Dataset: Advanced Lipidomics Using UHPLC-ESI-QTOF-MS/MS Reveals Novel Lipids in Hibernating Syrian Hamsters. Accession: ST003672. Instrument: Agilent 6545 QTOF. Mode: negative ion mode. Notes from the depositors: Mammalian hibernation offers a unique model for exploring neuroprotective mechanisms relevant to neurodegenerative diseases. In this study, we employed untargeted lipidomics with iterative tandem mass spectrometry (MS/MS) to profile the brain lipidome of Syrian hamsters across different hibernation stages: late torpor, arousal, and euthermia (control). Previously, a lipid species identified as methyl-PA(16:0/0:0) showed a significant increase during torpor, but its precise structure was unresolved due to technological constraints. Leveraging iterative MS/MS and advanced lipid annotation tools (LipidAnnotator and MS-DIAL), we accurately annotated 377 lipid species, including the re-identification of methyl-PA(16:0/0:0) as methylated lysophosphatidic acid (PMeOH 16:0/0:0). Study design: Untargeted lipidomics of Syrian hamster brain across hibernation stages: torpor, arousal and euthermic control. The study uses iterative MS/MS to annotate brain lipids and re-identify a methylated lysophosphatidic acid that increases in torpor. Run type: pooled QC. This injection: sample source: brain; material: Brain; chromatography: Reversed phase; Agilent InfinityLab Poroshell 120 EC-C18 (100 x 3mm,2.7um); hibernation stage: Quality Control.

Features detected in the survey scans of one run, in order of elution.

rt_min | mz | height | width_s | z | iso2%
12.46 | 742.651 | 7.9e2 | 9 | - | -
12.47 | 734.666 | 6.0e3 | 3 | 1 | 22
12.47 | 738.654 | 1.3e3 | 8 | - | -
12.47 | 964.773 | 9.7e2 | 2 | - | -
12.48 | 1018.819 | 3.0e3 | 4 | 1 | 25
12.48 | 770.685 | 1.2e3 | 6 | 1 | -
12.48 | 716.628 | 1.1e3 | 4 | - | -
12.48 | 808.608 | 9.2e2 | 3 | - | -
12.48 | 861.657 | 8.5e2 | 3 | - | -
12.48 | 145.049 | 8.2e2 | 7 | - | -
12.48 | 684.604 | 6.0e3 | 3 | 1 | 37
12.48 | 740.676 | 4.9e3 | 4 | 1 | 16
12.48 | 762.623 | 4.2e3 | 3 | 1 | -
12.48 | 885.702 | 2.9e3 | 3 | 1 | -
12.48 | 746.640 | 2.2e3 | 6 | 1 | 44
12.48 | 990.788 | 2.1e3 | 4 | 1 | -
12.48 | 773.660 | 1.8e3 | 5 | 1 | -
12.48 | 648.629 | 1.7e3 | 3 | - | -
12.48 | 824.657 | 1.3e3 | 7 | 1 | -
12.48 | 130.943 | 9.3e2 | 122 | - | -
12.48 | 795.657 | 8.5e2 | 6 | - | -
12.48 | 656.555 | 7.5e2 | 12 | - | -
12.48 | 714.622 | 7.4e2 | 3 | - | -
12.49 | 1499.993 | 2.9e3 | 4 | 1 | 47
12.49 | 859.687 | 2.6e3 | 3 | 1 | -
12.49 | 743.649 | 2.1e3 | 4 | - | -
12.49 | 1521.975 | 2.0e3 | 4 | 1 | -
12.49 | 798.637 | 1.8e3 | 4 | 1 | -
12.49 | 866.589 | 1.3e3 | 11 | 1 | -
12.49 | 835.642 | 1.0e3 | 3 | - | -
12.49 | 910.652 | 1.0e3 | 7 | 1 | -
12.49 | 675.541 | 8.6e2 | 69 | - | -
12.49 | 138.019 | 7.4e2 | 12 | - | -
12.50 | 862.663 | 1.3e3 | 3 | 1 | -
12.50 | 194.081 | 7.4e2 | 6 | - | -
12.51 | 828.648 | 1.6e3 | 4 | 1 | -
12.51 | 877.670 | 1.6e3 | 4 | 1 | -
12.51 | 199.097 | 8.9e2 | 32 | - | -
12.52 | 1033.803 | 1.3e3 | 2 | - | -
12.52 | 169.085 | 8.3e2 | 23 | - | -
12.53 | 1032.798 | 1.2e3 | 3 | - | -
12.53 | 1449.978 | 4.1e3 | 3 | 1 | -
12.53 | 455.277 | 3.2e3 | 96 | 1 | 51
12.53 | 389.276 | 1.9e3 | 3 | - | -
12.53 | 679.587 | 1.6e3 | 4 | - | -
12.53 | 1423.958 | 8.4e2 | 3 | 1 | -
12.54 | 743.619 | 2.8e3 | 6 | 1 | -
12.54 | 705.602 | 2.6e3 | 3 | 1 | -
12.54 | 1471.960 | 2.2e3 | 4 | 1 | -
12.55 | 635.597 | 8.7e2 | 11 | 1 | -
12.56 | 1475.993 | 3.0e3 | 4 | 1 | -
12.56 | 1497.975 | 2.0e3 | 4 | 1 | -
12.56 | 583.544 | 1.1e3 | 3 | 1 | -
12.56 | 1421.944 | 9.3e2 | 4 | 1 | -
12.56 | 1579.979 | 7.5e2 | 3 | 1 | -
12.57 | 1399.963 | 1.7e3 | 4 | 1 | 41
12.57 | 889.698 | 1.3e3 | 54 | - | -
12.57 | 483.307 | 1.1e3 | 38 | - | -
12.58 | 723.613 | 4.0e3 | 4 | 1 | 16
12.58 | 697.599 | 1.2e3 | 5 | - | -
12.58 | 720.589 | 7.9e2 | 7 | - | -
12.58 | 450.330 | 2.2e3 | 193 | - | -
12.58 | 749.630 | 1.5e3 | 4 | 1 | -
12.58 | 433.317 | 1.1e3 | 105 | - | -
12.58 | 1044.834 | 7.5e2 | 5 | - | -
12.59 | 1425.978 | 2.9e3 | 4 | 1 | 36
12.59 | 1447.959 | 2.0e3 | 3 | 1 | -
12.59 | 930.715 | 1.5e3 | 7 | 1 | -
12.59 | 699.571 | 1.1e3 | 3 | - | -
12.59 | 305.056 | 8.5e2 | 9 | - | -
12.59 | 736.680 | 8.1e2 | 10 | - | -
12.59 | 732.625 | 7.5e2 | 4 | - | -
12.60 | 780.707 | 2.7e3 | 4 | 1 | 19
12.60 | 607.565 | 1.2e3 | 19 | 1 | -
12.60 | 470.299 | 1.1e3 | 6 | - | -
12.61 | 1451.993 | 2.3e3 | 4 | 1 | 32
12.61 | 482.298 | 1.9e3 | 62 | - | -
12.61 | 713.641 | 1.9e3 | 4 | 1 | -
12.61 | 686.620 | 1.2e3 | 4 | - | -
12.61 | 764.637 | 1.1e3 | 3 | - | -
12.61 | 783.682 | 1.1e3 | 5 | 1 | -
12.62 | 1474.979 | 1.3e3 | 4 | - | -
12.62 | 756.662 | 1.2e3 | 6 | - | -
12.62 | 1006.826 | 8.7e2 | 7 | 1 | -
12.63 | 829.583 | 4.3e3 | 43 | - | -
12.63 | 757.667 | 2.5e3 | 5 | 1 | -
12.63 | 807.670 | 2.3e3 | 10 | - | -
12.63 | 808.670 | 2.2e3 | 6 | 1 | -
12.63 | 730.645 | 1.9e3 | 4 | 1 | 46
12.63 | 680.654 | 1.9e3 | 4 | 1 | -
12.63 | 812.652 | 1.4e3 | 4 | 1 | -
12.63 | 787.676 | 1.0e3 | 4 | - | -
12.63 | 692.655 | 1.2e3 | 3 | - | -
12.63 | 353.202 | 1.2e3 | 102 | - | -
12.63 | 760.657 | 1.2e3 | 4 | 1 | -
12.63 | 605.021 | 1.1e3 | 27 | - | -
12.63 | 838.672 | 1.0e3 | 4 | - | -
12.63 | 743.650 | 9.2e2 | 8 | - | -
12.64 | 722.665 | 2.8e3 | 3 | 1 | -
12.64 | 1502.007 | 1.5e3 | 4 | 1 | 43
12.64 | 725.641 | 9.9e2 | 4 | - | -
12.64 | 1523.989 | 9.3e2 | 3 | 1 | -
12.65 | 194.081 | 8.7e2 | 120 | - | -
12.65 | 445.254 | 7.4e2 | 56 | - | -
12.67 | 751.567 | 2.8e3 | 86 | - | -
12.67 | 325.149 | 1.2e3 | 34 | - | -
12.68 | 1020.835 | 4.8e3 | 4 | 1 | 22
12.68 | 470.277 | 3.0e3 | 62 | - | -
12.68 | 1046.850 | 1.2e3 | 4 | 1 | -
12.68 | 1018.820 | 1.1e3 | 4 | - | -
12.68 | 994.819 | 4.5e3 | 3 | 1 | 23
12.69 | 669.558 | 4.1e3 | 4 | 1 | 36
12.69 | 695.574 | 2.7e3 | 4 | 1 | 41
12.69 | 821.686 | 1.5e3 | 18 | - | -
12.69 | 992.804 | 1.2e3 | 3 | 1 | -
12.69 | 649.612 | 9.3e2 | 11 | - | -
12.69 | 309.279 | 8.9e2 | 5 | - | -
12.69 | 635.587 | 7.9e2 | 2 | - | -
12.71 | 337.310 | 9.6e2 | 5 | - | -
12.71 | 1019.822 | 8.4e2 | 3 | - | -
12.72 | 763.645 | 3.7e3 | 4 | 1 | 20
12.72 | 745.634 | 1.9e3 | 5 | - | -
12.72 | 1499.991 | 1.5e3 | 4 | 1 | -
12.73 | 1478.006 | 2.1e3 | 7 | 1 | 46
12.73 | 713.585 | 1.8e3 | 4 | 1 | 49
12.73 | 221.153 | 8.8e2 | 32 | - | -
12.73 | 711.614 | 4.5e3 | 4 | 1 | -
12.73 | 872.636 | 8.0e2 | 50 | 1 | -
12.74 | 443.257 | 1.3e3 | 64 | - | -
12.74 | 461.334 | 7.4e2 | 37 | - | -
12.75 | 471.280 | 1.1e3 | 62 | - | -
12.76 | 794.722 | 1.1e3 | 5 | - | -
12.76 | 138.019 | 8.3e2 | 37 | - | -
12.76 | 1401.978 | 7.7e2 | 4 | 1 | -
12.77 | 1427.994 | 3.9e3 | 4 | 1 | 40
12.77 | 1449.976 | 2.3e3 | 4 | 1 | -
12.77 | 720.685 | 1.0e3 | 3 | 1 | -
12.77 | 1531.980 | 1.0e3 | 3 | 1 | -
12.78 | 724.681 | 3.7e3 | 7 | 1 | -
12.78 | 483.309 | 8.5e2 | 4 | - | -
12.78 | 768.707 | 4.1e3 | 5 | 1 | 20
12.78 | 1454.009 | 3.6e3 | 4 | 1 | 38
12.78 | 774.673 | 1.7e3 | 4 | - | -
12.78 | 801.693 | 1.3e3 | 5 | 1 | -
12.78 | 798.716 | 1.1e3 | 6 | 1 | -
12.78 | 223.081 | 8.3e2 | 21 | - | -
12.79 | 694.670 | 2.6e3 | 4 | 1 | -
12.79 | 1475.990 | 2.2e3 | 4 | 1 | -
12.79 | 771.682 | 1.4e3 | 6 | 1 | -
12.79 | 822.688 | 1.1e3 | 16 | 1 | -
12.79 | 288.994 | 9.1e2 | 79 | - | -
12.79 | 744.661 | 8.7e2 | 7 | - | -
12.80 | 890.701 | 3.5e3 | 4 | 1 | 22
12.81 | 736.681 | 2.2e3 | 4 | 1 | -
12.81 | 713.639 | 7.6e2 | 7 | - | -
12.82 | 101.001 | 1.0e3 | 7 | - | -
12.82 | 611.275 | 9.0e2 | 106 | - | -
12.83 | 510.350 | 7.5e2 | 43 | - | -
12.84 | 483.305 | 9.3e2 | 30 | - | -
12.85 | 313.166 | 1.0e3 | 94 | - | -
12.86 | 733.634 | 1.6e3 | 4 | 1 | -
12.86 | 707.618 | 1.4e3 | 4 | 1 | -
12.86 | 1060.874 | 1.2e3 | 7 | - | -
12.86 | 582.370 | 9.1e2 | 42 | - | -
12.88 | 1035.863 | 7.9e2 | 10 | - | -
12.88 | 239.127 | 8.5e2 | 17 | - | -
12.88 | 1061.878 | 8.4e2 | 6 | - | -
12.89 | 528.966 | 8.7e2 | 122 | - | -
12.90 | 751.645 | 1.6e3 | 6 | 1 | -
12.90 | 1034.859 | 1.4e3 | 9 | - | -
12.90 | 725.631 | 1.0e3 | 8 | - | -
12.92 | 1048.868 | 1.4e3 | 4 | 1 | -
12.93 | 808.738 | 2.1e3 | 5 | 1 | -
12.93 | 835.702 | 1.2e3 | 20 | - | -
12.93 | 741.672 | 1.5e3 | 5 | 1 | -
12.94 | 1022.850 | 1.2e3 | 4 | 1 | -
12.95 | 785.698 | 2.4e3 | 4 | 1 | -
12.95 | 836.702 | 1.3e3 | 9 | 1 | -
12.95 | 722.700 | 1.1e3 | 4 | - | -
12.96 | 758.677 | 1.9e3 | 5 | 1 | 37
12.96 | 1062.017 | 1.5e3 | 237 | 1 | -
12.96 | 708.685 | 8.5e2 | 4 | - | -
12.97 | 750.697 | 1.1e3 | 5 | - | -
12.98 | 1024.040 | 2.4e3 | 351 | - | -
12.98 | 1478.007 | 2.2e3 | 4 | 1 | 54
12.98 | 752.569 | 1.6e3 | 84 | - | -
12.98 | 624.561 | 7.9e2 | 4 | - | -
12.98 | 1456.024 | 3.1e3 | 4 | 1 | 49
12.98 | 1430.008 | 9.8e2 | 3 | 1 | -
12.99 | 876.812 | 1.2e3 | 5 | 1 | -
12.99 | 1560.009 | 8.2e2 | 4 | 1 | -
13.00 | 509.020 | 1.2e3 | 50 | - | -
13.01 | 860.770 | 1.1e3 | 4 | 1 | -
13.01 | 139.005 | 1.0e3 | 52 | - | -
13.02 | 312.171 | 3.2e3 | 354 | - | -
13.02 | 747.650 | 2.6e3 | 5 | 1 | -
13.02 | 886.785 | 7.9e2 | 3 | - | -
13.03 | 721.634 | 3.9e3 | 5 | 1 | -
13.03 | 753.566 | 1.8e3 | 87 | - | -
13.03 | 697.590 | 1.0e3 | 3 | - | -
13.03 | 242.965 | 9.4e2 | 192 | - | -
13.03 | 849.718 | 7.5e2 | 22 | - | -
13.06 | 117.018 | 7.5e2 | 10 | - | -
13.08 | 765.660 | 2.2e3 | 5 | 1 | -
13.08 | 864.800 | 8.0e2 | 10 | 1 | -
13.08 | 521.529 | 4.2e3 | 7 | 1 | -
13.08 | 113.022 | 1.8e3 | 319 | - | -
13.08 | 739.646 | 1.5e3 | 6 | 1 | -
13.11 | 767.731 | 1.0e3 | 5 | - | -
13.11 | 729.674 | 8.1e2 | 4 | - | -
13.12 | 755.688 | 1.0e3 | 8 | - | -
13.13 | 752.712 | 4.2e3 | 5 | 1 | -
13.13 | 796.738 | 3.8e3 | 6 | 1 | 20
13.13 | 799.713 | 1.0e3 | 7 | 1 | -
13.13 | 772.693 | 1.0e3 | 4 | 1 | -
13.13 | 764.712 | 1.5e3 | 8 | 1 | -
13.16 | 1088.906 | 2.3e3 | 6 | 1 | 36
13.18 | 1062.890 | 1.5e3 | 11 | 1 | -
13.18 | 101.060 | 1.0e3 | 21 | - | -
13.19 | 776.962 | 9.5e2 | 183 | - | -
13.22 | 551.024 | 3.3e3 | 66 | - | -
13.22 | 753.662 | 7.6e2 | 10 | - | -
13.22 | 877.796 | 1.9e3 | 5 | - | -
13.24 | 402.998 | 1.3e3 | 314 | - | -
13.25 | 861.675 | 2.8e3 | 4 | 1 | -
13.25 | 199.169 | 1.3e3 | 134 | - | -
13.26 | 399.022 | 1.3e3 | 248 | - | -
13.27 | 878.807 | 1.2e3 | 8 | 1 | -
13.27 | 470.300 | 1.0e3 | 33 | - | -
13.27 | 836.769 | 7.9e2 | 8 | - | -
13.30 | 769.703 | 1.2e3 | 10 | 1 | -
13.30 | 814.731 | 8.4e2 | 8 | - | -
13.31 | 766.728 | 6.0e3 | 5 | 1 | 19
13.31 | 742.683 | 7.4e2 | 7 | 1 | -
13.32 | 810.754 | 5.1e3 | 7 | 1 | 23
13.32 | 868.001 | 1.2e3 | 118 | - | -
13.32 | 786.709 | 1.1e3 | 9 | 1 | -
13.32 | 862.786 | 2.3e3 | 4 | 1 | -
13.32 | 813.729 | 1.3e3 | 10 | - | -
13.33 | 535.545 | 3.1e3 | 8 | 1 | -
13.33 | 750.732 | 7.8e2 | 7 | - | -
13.34 | 785.666 | 1.1e3 | 4 | 1 | -
13.34 | 778.729 | 8.8e2 | 9 | - | -
13.34 | 483.310 | 7.8e2 | 7 | - | -
13.35 | 1025.043 | 9.1e2 | 277 | - | -
13.35 | 567.006 | 8.0e2 | 5 | - | -
13.36 | 888.801 | 2.8e3 | 4 | 1 | 19
13.36 | 904.844 | 1.7e3 | 5 | 1 | 33
13.36 | 317.019 | 9.5e2 | 181 | - | -
13.37 | 137.024 | 7.8e2 | 3 | - | -
13.37 | 404.970 | 7.7e2 | 39 | - | -
13.38 | 171.101 | 2.0e3 | 241 | - | -
13.38 | 1064.910 | 1.0e3 | 8 | 1 | -
13.38 | 860.924 | 8.1e2 | 48 | - | -
13.40 | 446.964 | 8.8e2 | 10 | - | -
13.41 | 619.032 | 1.1e3 | 310 | - | -
13.42 | 269.211 | 1.7e3 | 387 | - | -
13.42 | 305.056 | 9.6e2 | 7 | - | -
13.42 | 483.301 | 7.7e2 | 3 | - | -
13.44 | 892.833 | 1.1e3 | 9 | 1 | -
13.44 | 864.800 | 8.0e2 | 8 | - | -
13.46 | 169.085 | 8.6e2 | 19 | - | -
13.48 | 566.999 | 7.5e2 | 19 | - | -
13.49 | 306.217 | 1.1e3 | 28 | - | -
13.49 | 773.005 | 1.0e3 | 51 | - | -
13.50 | 767.676 | 7.7e2 | 11 | 1 | -
13.51 | 780.743 | 2.7e3 | 8 | 1 | 17
13.52 | 824.770 | 2.0e3 | 6 | 1 | -
13.52 | 185.117 | 7.8e2 | 20 | - | -
13.52 | 331.035 | 9.1e2 | 17 | - | -
13.54 | 677.995 | 9.4e2 | 27 | - | -
13.54 | 793.747 | 8.3e2 | 9 | - | -
13.54 | 442.036 | 7.7e2 | 263 | - | -
13.54 | 461.334 | 7.6e2 | 55 | - | -
13.55 | 591.023 | 8.1e2 | 16 | - | -
13.56 | 549.560 | 2.2e3 | 8 | 1 | -
13.56 | 413.037 | 1.5e3 | 69 | - | -
13.56 | 888.801 | 8.0e2 | 5 | 1 | -
13.57 | 792.744 | 1.5e3 | 8 | - | -
13.57 | 563.027 | 8.0e2 | 65 | - | -
13.57 | 355.284 | 8.5e2 | 51 | - | -
13.58 | 482.297 | 1.1e3 | 3 | - | -
13.62 | 905.828 | 2.5e3 | 7 | 1 | -
13.63 | 171.065 | 1.7e3 | 273 | - | -
13.64 | 101.001 | 1.1e3 | 9 | - | -
13.65 | 650.978 | 1.7e3 | 311 | - | -
13.65 | 907.846 | 9.3e2 | 7 | - | -
13.65 | 364.958 | 7.8e2 | 4 | - | -
13.67 | 305.056 | 7.8e2 | 6 | - | -
13.70 | 359.030 | 3.3e3 | 336 | - | -
13.72 | 794.759 | 4.1e3 | 8 | - | -
13.72 | 890.816 | 2.1e3 | 4 | 1 | 27
13.72 | 797.734 | 9.8e2 | 6 | 1 | -
13.72 | 465.466 | 8.5e2 | 18 | - | -
13.72 | 259.998 | 7.4e2 | 2 | - | -
13.74 | 838.785 | 2.6e3 | 9 | 1 | -
13.74 | 795.763 | 2.4e3 | 9 | 1 | -
13.75 | 1053.884 | 1.2e3 | 6 | 1 | 46
13.75 | 340.329 | 8.6e2 | 89 | - | -
13.77 | 997.012 | 2.1e3 | 350 | - | -
13.77 | 806.759 | 7.7e2 | 7 | - | -
13.79 | 932.876 | 1.3e3 | 9 | 1 | -
13.80 | 983.994 | 1.4e3 | 355 | - | -
13.80 | 582.369 | 7.8e2 | 26 | - | -
13.82 | 299.257 | 1.3e3 | 318 | - | -
13.82 | 364.958 | 7.4e2 | 10 | - | -
13.82 | 563.576 | 1.5e3 | 9 | - | -
13.83 | 523.032 | 2.5e3 | 324 | - | -
13.85 | 341.268 | 9.2e2 | 20 | - | -
13.86 | 920.864 | 1.4e3 | 7 | 1 | -
13.87 | 446.967 | 7.6e2 | 4 | - | -
13.87 | 419.238 | 1.7e3 | 350 | - | -
13.87 | 892.833 | 1.0e3 | 6 | 1 | -
13.87 | 704.987 | 8.1e2 | 43 | - | -
13.89 | 446.961 | 9.2e2 | 4 | - | -
13.91 | 239.066 | 2.7e3 | 366 | - | -
13.91 | 622.983 | 9.1e2 | 143 | - | -
13.91 | 936.857 | 8.9e2 | 9 | - | -
13.92 | 882.981 | 9.3e2 | 92 | - | -
13.92 | 552.029 | 9.2e2 | 134 | - | -
13.92 | 186.112 | 7.4e2 | 92 | - | -
13.94 | 676.995 | 7.7e2 | 103 | - | -
13.94 | 828.980 | 7.7e2 | 71 | - | -
13.96 | 808.775 | 1.9e3 | 9 | 1 | -
13.99 | 820.774 | 1.1e3 | 11 | 1 | -
13.99 | 455.026 | 8.0e2 | 96 | - | -
14.00 | 481.024 | 1.1e3 | 207 | - | -
14.01 | 381.232 | 8.7e2 | 274 | - | -
14.02 | 337.204 | 1.2e3 | 6 | - | -
14.03 | 236.077 | 5.8e3 | 368 | - | -
14.07 | 482.297 | 1.0e3 | 16 | - | -
14.07 | 933.860 | 1.5e3 | 8 | 1 | -
14.07 | 313.166 | 9.7e2 | 30 | - | -
14.07 | 446.969 | 7.6e2 | 9 | - | -
14.10 | 701.033 | 7.7e2 | 98 | - | -
14.11 | 577.591 | 1.0e3 | 11 | - | -
14.11 | 935.877 | 8.5e2 | 8 | - | -
14.11 | 416.988 | 8.3e2 | 100 | - | -
14.11 | 383.351 | 7.8e2 | 63 | - | -
14.12 | 778.597 | 1.1e3 | 65 | - | -
14.12 | 906.849 | 8.0e2 | 9 | - | -
14.12 | 950.875 | 8.5e2 | 10 | 1 | -
14.13 | 157.086 | 7.7e2 | 21 | - | -
14.14 | 482.320 | 1.3e3 | 23 | - | -
14.15 | 719.588 | 2.0e3 | 90 | - | -
14.15 | 461.334 | 8.3e2 | 233 | - | -
14.16 | 241.216 | 3.1e3 | 400 | - | -
14.16 | 582.369 | 7.5e2 | 43 | - | -
14.17 | 665.247 | 7.9e2 | 233 | - | -
14.18 | 255.195 | 8.1e2 | 3 | - | -
14.20 | 773.005 | 1.2e3 | 48 | - | -
14.22 | 822.790 | 2.4e3 | 9 | 1 | 21
14.22 | 446.962 | 8.3e2 | 26 | - | -
14.23 | 441.032 | 4.2e3 | 344 | - | -
14.25 | 199.096 | 9.0e2 | 110 | - | -
14.25 | 110.974 | 8.1e2 | 21 | - | -
14.26 | 427.017 | 2.7e3 | 336 | - | -
14.26 | 353.202 | 1.2e3 | 176 | - | -
14.26 | 298.246 | 7.5e2 | 61 | - | -
14.28 | 605.023 | 1.4e3 | 231 | - | -
14.29 | 955.970 | 1.2e3 | 310 | - | -
14.30 | 297.151 | 4.9e3 | 344 | - | -
14.31 | 529.273 | 1.2e3 | 349 | - | -
14.31 | 700.480 | 7.6e2 | 102 | - | -
14.33 | 482.319 | 1.2e3 | 117 | - | -
14.34 | 948.894 | 9.9e2 | 7 | 1 | -
14.34 | 495.440 | 8.6e2 | 137 | - | -
14.36 | 920.864 | 1.2e3 | 7 | - | -
14.36 | 482.297 | 1.1e3 | 16 | - | -
14.37 | 746.974 | 8.1e2 | 53 | - | -
14.37 | 591.022 | 8.6e2 | 21 | - | -
14.38 | 921.868 | 8.4e2 | 8 | - | -
14.39 | 964.891 | 1.3e3 | 8 | 1 | -
14.39 | 773.001 | 1.1e3 | 3 | - | -
14.41 | 117.018 | 7.9e2 | 41 | - | -
14.47 | 715.019 | 1.5e3 | 311 | - | -
14.47 | 447.269 | 2.0e3 | 360 | - | -
14.47 | 446.969 | 8.4e2 | 9 | - | -
14.49 | 341.198 | 1.3e3 | 259 | - | -
14.49 | 836.807 | 8.5e2 | 9 | - | -
14.49 | 353.204 | 8.4e2 | 4 | - | -
14.52 | 842.961 | 7.8e2 | 12 | - | -
14.52 | 940.952 | 8.4e2 | 8 | - | -
14.55 | 305.056 | 7.9e2 | 3 | - | -
14.57 | 570.972 | 9.2e2 | 92 | - | -
14.58 | 119.945 | 1.3e3 | 33 | - | -
14.59 | 771.016 | 2.1e3 | 311 | - | -
14.59 | 475.173 | 9.2e2 | 50 | - | -
14.59 | 701.033 | 7.6e2 | 120 | - | -
14.60 | 238.073 | 7.6e2 | 66 | - | -
14.63 | 446.961 | 9.2e2 | 10 | - | -
14.64 | 157.086 | 7.7e2 | 26 | - | -
14.65 | 605.030 | 9.7e2 | 4 | - | -
14.65 | 934.880 | 8.7e2 | 9 | 1 | -
14.66 | 758.024 | 7.9e2 | 117 | - | -
14.68 | 482.297 | 8.5e2 | 15 | - | -
14.68 | 978.906 | 8.2e2 | 10 | - | -
14.70 | 199.006 | 9.2e2 | 30 | - | -
14.71 | 325.149 | 7.9e2 | 15 | - | -
14.71 | 788.966 | 7.5e2 | 32 | - | -
